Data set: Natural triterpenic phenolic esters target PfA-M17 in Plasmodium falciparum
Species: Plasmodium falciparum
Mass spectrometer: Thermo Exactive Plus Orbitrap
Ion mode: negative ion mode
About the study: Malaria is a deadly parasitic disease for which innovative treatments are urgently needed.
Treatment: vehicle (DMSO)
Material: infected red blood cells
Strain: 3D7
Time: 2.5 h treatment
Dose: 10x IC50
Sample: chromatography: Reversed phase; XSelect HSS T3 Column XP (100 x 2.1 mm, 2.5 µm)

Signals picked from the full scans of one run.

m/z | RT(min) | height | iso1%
100.934 | 7.50 | 7.9e5 | -
193.035 | 7.50 | 6.8e5 | 7
261.029 | 7.51 | 9.1e5 | -
211.001 | 7.52 | 5.5e5 | -
372.082 | 7.54 | 6.9e5 | 12
177.040 | 7.54 | 6.5e5 | -
234.976 | 7.54 | 6.2e5 | 8
236.078 | 7.54 | 4.8e5 | 11
274.105 | 7.55 | 2.5e6 | 12
204.124 | 7.55 | 8.1e5 | 11
484.987 | 7.55 | 6.7e5 | 8
387.010 | 7.56 | 4.0e6 | 8
349.054 | 7.56 | 1.0e6 | 9
153.103 | 7.56 | 8.6e5 | 9
402.092 | 7.61 | 2.0e6 | 14
150.056 | 7.62 | 5.6e5 | -
285.255 | 7.64 | 6.6e5 | 19
141.017 | 7.65 | 4.4e6 | 5
326.989 | 7.65 | 2.1e6 | 6
121.031 | 7.65 | 6.1e5 | -
116.929 | 7.66 | 1.4e6 | -
150.056 | 7.66 | 1.2e6 | -
288.218 | 7.66 | 8.1e5 | 14
177.040 | 7.66 | 7.3e5 | -
304.230 | 7.68 | 1.1e6 | 15
155.002 | 7.68 | 5.6e5 | -
201.026 | 7.68 | 5.3e5 | 12
172.134 | 7.70 | 6.8e5 | 11
141.017 | 7.71 | 4.2e6 | -
217.003 | 7.72 | 1.7e6 | 7
219.087 | 7.74 | 7.0e5 | 9
289.213 | 7.77 | 2.6e6 | 15
272.089 | 7.77 | 2.3e6 | 11
154.928 | 7.77 | 1.2e6 | -
229.083 | 7.77 | 7.7e5 | 10
100.040 | 7.77 | 5.8e5 | -
319.044 | 7.78 | 1.9e6 | 8
132.946 | 7.79 | 2.9e6 | -
265.169 | 7.79 | 2.5e6 | 14
134.895 | 7.79 | 1.6e6 | -
